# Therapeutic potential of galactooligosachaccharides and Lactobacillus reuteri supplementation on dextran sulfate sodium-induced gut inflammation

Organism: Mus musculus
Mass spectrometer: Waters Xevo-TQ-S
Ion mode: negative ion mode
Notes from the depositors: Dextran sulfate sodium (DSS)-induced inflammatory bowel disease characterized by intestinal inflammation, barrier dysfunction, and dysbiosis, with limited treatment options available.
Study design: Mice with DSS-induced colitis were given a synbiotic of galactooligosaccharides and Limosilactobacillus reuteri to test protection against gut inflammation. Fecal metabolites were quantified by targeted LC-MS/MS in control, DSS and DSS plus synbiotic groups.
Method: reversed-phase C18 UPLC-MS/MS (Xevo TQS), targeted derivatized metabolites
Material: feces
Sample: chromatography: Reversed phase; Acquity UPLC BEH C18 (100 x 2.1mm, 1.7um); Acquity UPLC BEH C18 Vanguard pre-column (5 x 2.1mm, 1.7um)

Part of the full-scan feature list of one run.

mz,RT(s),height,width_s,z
526.120,608,4.1e6,3,-
590.000,609,2.9e3,2,-
538.100,610,1.6e5,3,-
512.000,610,1.4e4,1,-
508.000,611,9.0e3,3,-
587.000,612,9.1e2,3,-
524.000,613,6.6e4,3,-
647.000,614,3.2e3,2,-
292.100,615,2.1e4,2,-
512.000,615,1.2e4,3,-
647.000,616,1.5e3,1,-
590.000,616,2.3e4,3,-
542.210,617,8.9e6,3,-
546.200,617,5.8e5,3,-
508.000,617,1.6e4,2,-
524.000,619,3.8e4,3,-
482.000,619,1.0e4,2,-
647.000,620,1.4e3,3,-
526.120,621,1.2e5,5,-
508.000,623,8.3e3,4,-
512.000,623,9.6e3,3,-
292.100,624,7.0e4,3,-
512.000,627,7.2e3,2,-
538.100,627,1.8e4,3,-
526.120,628,1.8e6,3,-
647.000,628,6.9e3,2,-
295.100,630,1.3e6,3,-
292.100,631,1.5e6,2,-
538.100,631,1.5e4,1,-
512.000,632,1.3e4,1,-
647.000,632,7.8e3,1,-
593.200,632,4.6e3,2,-
524.000,633,8.9e5,2,-
512.000,633,4.8e3,1,-
542.210,633,2.9e5,3,-
587.000,636,4.8e5,2,-
508.000,636,4.0e4,2,-
583.100,637,1.1e4,1,-
590.000,637,4.5e4,1,-
512.000,638,1.5e4,1,-
526.120,638,8.9e4,2,-
524.000,638,3.4e4,3,-
292.100,640,1.9e4,1,-
583.100,640,2.7e3,1,-
538.100,643,5.5e3,1,-
292.100,643,1.9e4,1,-
512.000,644,3.1e5,2,-
546.200,644,4.0e3,2,-
590.000,644,1.0e5,2,-
542.210,644,2.2e4,2,-
587.000,644,4.4e3,2,-
524.000,645,5.4e4,3,-
647.000,646,1.2e4,5,-
508.000,647,1.5e4,2,-
526.120,648,2.1e4,4,-
292.100,649,1.1e4,2,-
512.000,650,8.9e3,2,-
583.100,650,3.9e4,1,-
587.000,650,4.5e3,3,-
524.000,651,4.1e4,2,-
526.120,651,3.0e4,2,-
508.000,651,2.9e3,1,-
647.000,651,8.0e3,3,-
512.000,653,6.0e4,1,-
508.000,653,9.6e3,1,-
538.100,654,6.0e3,2,-
292.100,654,9.8e4,2,-
526.120,657,2.3e5,2,-
508.000,657,1.6e4,2,-
546.200,657,7.6e3,2,-
524.000,658,1.5e5,3,-
538.100,659,8.5e3,2,-
